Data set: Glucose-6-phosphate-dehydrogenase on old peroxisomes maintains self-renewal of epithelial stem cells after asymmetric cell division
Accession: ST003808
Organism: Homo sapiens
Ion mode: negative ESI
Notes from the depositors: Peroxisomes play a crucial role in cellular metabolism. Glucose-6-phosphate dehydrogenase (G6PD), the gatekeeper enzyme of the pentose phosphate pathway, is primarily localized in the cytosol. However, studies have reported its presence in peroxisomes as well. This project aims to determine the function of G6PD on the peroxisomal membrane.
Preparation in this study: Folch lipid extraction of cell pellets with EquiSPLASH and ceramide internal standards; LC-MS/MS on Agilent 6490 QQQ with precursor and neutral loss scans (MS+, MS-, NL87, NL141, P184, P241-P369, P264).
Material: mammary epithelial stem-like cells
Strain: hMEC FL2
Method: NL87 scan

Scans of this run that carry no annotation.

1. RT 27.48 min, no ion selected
mz 718.9000 intens 99; mz 725.1000 intens 99; mz 726.3000 intens 99; mz 777.9000 intens 100; mz 795.4000 intens 99; mz 814.3000 intens 99; mz 824.4000 intens 99; mz 837.1000 intens 99; mz 853.3000 intens 99; mz 879.8000 intens 99

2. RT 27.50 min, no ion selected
mz 700.7000 intens 100; mz 707.0000 intens 100; mz 753.7000 intens 100; mz 806.3000 intens 99; mz 821.4000 intens 99; mz 835.3000 intens 100; mz 839.2000 intens 100; mz 851.7000 intens 100; mz 879.0000 intens 100; mz 911.7000 intens 100

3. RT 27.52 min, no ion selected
mz 738.8000 intens 99; mz 741.4000 intens 99; mz 751.4000 intens 99; mz 777.7000 intens 99; mz 800.6000 intens 99; mz 820.5000 intens 99; mz 836.9000 intens 99; mz 844.4000 intens 100; mz 857.2000 intens 99; mz 891.0000 intens 100

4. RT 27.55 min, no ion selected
mz 716.8000 intens 97; mz 723.3000 intens 97; mz 800.0000 intens 97; mz 831.8000 intens 97; mz 835.7000 intens 100; mz 849.3000 intens 97; mz 878.6000 intens 97; mz 881.2000 intens 97; mz 897.7000 intens 97; mz 907.8000 intens 97

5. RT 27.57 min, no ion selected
mz 702.0000 intens 100; mz 708.4000 intens 99; mz 724.9000 intens 99; mz 790.8000 intens 100; mz 813.5000 intens 100; mz 823.6000 intens 100; mz 831.1000 intens 99; mz 837.4000 intens 99; mz 889.2000 intens 100; mz 915.8000 intens 99

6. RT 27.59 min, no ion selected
mz 710.6000 intens 99; mz 763.4000 intens 99; mz 765.9000 intens 100; mz 788.7000 intens 99; mz 821.7000 intens 100; mz 845.6000 intens 99; mz 858.4000 intens 100; mz 881.0000 intens 100; mz 887.4000 intens 99; mz 913.7000 intens 100

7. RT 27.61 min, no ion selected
mz 721.4000 intens 99; mz 770.5000 intens 100; mz 787.0000 intens 100; mz 817.3000 intens 100; mz 840.2000 intens 100; mz 850.3000 intens 100; mz 866.7000 intens 99; mz 869.2000 intens 100; mz 912.0000 intens 100; mz 918.4000 intens 100

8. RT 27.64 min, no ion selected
mz 702.9000 intens 98; mz 762.3000 intens 98; mz 763.4000 intens 98; mz 792.4000 intens 98; mz 811.4000 intens 98; mz 827.9000 intens 98; mz 860.8000 intens 98; mz 862.1000 intens 100; mz 871.0000 intens 98; mz 877.3000 intens 98

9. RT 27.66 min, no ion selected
mz 722.2000 intens 99; mz 747.5000 intens 100; mz 753.9000 intens 99; mz 787.9000 intens 100; mz 793.1000 intens 99; mz 819.6000 intens 100; mz 869.9000 intens 99; mz 886.3000 intens 99; mz 911.8000 intens 100; mz 918.2000 intens 100

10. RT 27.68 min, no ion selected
mz 710.0000 intens 99; mz 745.5000 intens 100; mz 784.8000 intens 99; mz 818.7000 intens 99; mz 837.8000 intens 99; mz 844.2000 intens 99; mz 854.5000 intens 99; mz 867.0000 intens 99; mz 883.5000 intens 99; mz 909.8000 intens 99

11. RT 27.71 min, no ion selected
mz 704.3000 intens 97; mz 705.4000 intens 96; mz 710.3000 intens 100; mz 720.7000 intens 97; mz 738.2000 intens 97; mz 810.4000 intens 96; mz 816.7000 intens 96; mz 829.4000 intens 96; mz 852.1000 intens 96; mz 901.6000 intens 96

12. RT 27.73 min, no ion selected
mz 702.3000 intens 65; mz 706.2000 intens 65; mz 712.5000 intens 65; mz 722.7000 intens 65; mz 769.1000 intens 65; mz 793.0000 intens 100; mz 794.5000 intens 65; mz 876.9000 intens 81; mz 883.2000 intens 65; mz 900.7000 intens 65

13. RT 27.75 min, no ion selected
mz 705.1000 intens 99; mz 747.2000 intens 99; mz 753.4000 intens 99; mz 759.8000 intens 100; mz 776.3000 intens 99; mz 783.7000 intens 99; mz 800.2000 intens 99; mz 845.6000 intens 99; mz 898.7000 intens 100; mz 901.3000 intens 99

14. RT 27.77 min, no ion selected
mz 706.1000 intens 100; mz 722.5000 intens 99; mz 745.0000 intens 99; mz 804.5000 intens 99; mz 824.7000 intens 100; mz 843.6000 intens 100; mz 853.9000 intens 99; mz 866.5000 intens 100; mz 877.6000 intens 99; mz 892.8000 intens 100

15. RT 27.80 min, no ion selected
mz 703.7000 intens 100; mz 720.3000 intens 99; mz 753.1000 intens 100; mz 786.0000 intens 100; mz 792.4000 intens 99; mz 796.2000 intens 100; mz 826.3000 intens 100; mz 835.3000 intens 99; mz 882.0000 intens 100; mz 915.0000 intens 99

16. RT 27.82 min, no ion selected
mz 705.6000 intens 99; mz 728.2000 intens 99; mz 729.4000 intens 99; mz 734.7000 intens 99; mz 761.1000 intens 99; mz 771.4000 intens 99; mz 810.4000 intens 100; mz 826.8000 intens 99; mz 886.4000 intens 100; mz 899.1000 intens 100

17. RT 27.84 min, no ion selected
mz 733.6000 intens 99; mz 736.2000 intens 99; mz 752.8000 intens 100; mz 762.9000 intens 99; mz 769.2000 intens 99; mz 785.7000 intens 100; mz 818.5000 intens 100; mz 836.0000 intens 99; mz 848.9000 intens 100; mz 867.9000 intens 99

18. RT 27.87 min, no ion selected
mz 705.5000 intens 100; mz 731.4000 intens 86; mz 755.1000 intens 86; mz 768.0000 intens 86; mz 791.5000 intens 86; mz 804.2000 intens 86; mz 824.2000 intens 86; mz 837.0000 intens 86; mz 849.6000 intens 87; mz 866.0000 intens 86

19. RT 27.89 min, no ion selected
mz 719.6000 intens 100; mz 753.6000 intens 100; mz 769.7000 intens 99; mz 832.3000 intens 100; mz 867.6000 intens 100; mz 883.9000 intens 100; mz 887.9000 intens 100; mz 894.0000 intens 100; mz 900.4000 intens 99; mz 911.4000 intens 100

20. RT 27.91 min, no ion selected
mz 718.0000 intens 100; mz 764.5000 intens 99; mz 770.7000 intens 100; mz 777.0000 intens 100; mz 803.2000 intens 100; mz 813.3000 intens 100; mz 837.2000 intens 100; mz 855.9000 intens 100; mz 873.4000 intens 100; mz 908.6000 intens 100

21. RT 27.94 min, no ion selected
mz 756.6000 intens 87; mz 763.0000 intens 87; mz 791.8000 intens 87; mz 808.1000 intens 87; mz 815.7000 intens 87; mz 825.3000 intens 100; mz 860.8000 intens 87; mz 887.1000 intens 87; mz 913.4000 intens 87; mz 918.5000 intens 87

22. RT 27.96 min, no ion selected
mz 701.6000 intens 99; mz 707.8000 intens 99; mz 754.2000 intens 99; mz 760.5000 intens 100; mz 790.7000 intens 100; mz 794.2000 intens 100; mz 806.9000 intens 100; mz 835.8000 intens 99; mz 882.1000 intens 99; mz 908.3000 intens 99

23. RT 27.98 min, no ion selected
mz 712.6000 intens 99; mz 716.5000 intens 99; mz 771.6000 intens 99; mz 779.0000 intens 99; mz 782.7000 intens 99; mz 801.8000 intens 99; mz 838.1000 intens 99; mz 876.8000 intens 99; mz 886.8000 intens 99; mz 910.6000 intens 100

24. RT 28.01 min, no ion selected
mz 706.7000 intens 100; mz 714.9000 intens 85; mz 763.9000 intens 87; mz 776.5000 intens 86; mz 835.5000 intens 85; mz 845.4000 intens 86; mz 879.1000 intens 86; mz 885.6000 intens 86; mz 889.1000 intens 85; mz 908.1000 intens 86

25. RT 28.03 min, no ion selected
mz 725.6000 intens 84; mz 741.8000 intens 84; mz 749.3000 intens 84; mz 751.8000 intens 84; mz 801.0000 intens 83; mz 851.2000 intens 84; mz 853.7000 intens 83; mz 860.0000 intens 84; mz 881.8000 intens 100; mz 900.3000 intens 84

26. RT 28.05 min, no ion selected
mz 700.7000 intens 100; mz 711.0000 intens 100; mz 717.1000 intens 100; mz 743.7000 intens 100; mz 802.6000 intens 100; mz 809.0000 intens 100; mz 845.3000 intens 100; mz 868.1000 intens 100; mz 881.9000 intens 100; mz 911.9000 intens 100

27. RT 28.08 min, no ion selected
mz 716.1000 intens 100; mz 729.0000 intens 99; mz 735.1000 intens 99; mz 741.5000 intens 100; mz 777.7000 intens 99; mz 794.2000 intens 99; mz 817.0000 intens 99; mz 869.7000 intens 99; mz 899.9000 intens 99; mz 916.3000 intens 100

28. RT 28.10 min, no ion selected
mz 743.5000 intens 85; mz 775.9000 intens 85; mz 785.9000 intens 85; mz 848.8000 intens 84; mz 854.9000 intens 85; mz 858.5000 intens 100; mz 865.2000 intens 85; mz 878.7000 intens 85; mz 901.3000 intens 85; mz 904.0000 intens 85

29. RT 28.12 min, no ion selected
mz 715.9000 intens 67; mz 720.4000 intens 100; mz 728.7000 intens 66; mz 734.8000 intens 66; mz 741.3000 intens 67; mz 767.7000 intens 67; mz 834.2000 intens 67; mz 863.3000 intens 66; mz 899.7000 intens 66; mz 912.2000 intens 66

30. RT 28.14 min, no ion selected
mz 713.1000 intens 100; mz 727.0000 intens 100; mz 729.5000 intens 100; mz 730.5000 intens 100; mz 755.8000 intens 99; mz 812.3000 intens 100; mz 828.7000 intens 100; mz 844.8000 intens 100; mz 851.2000 intens 99; mz 887.5000 intens 99
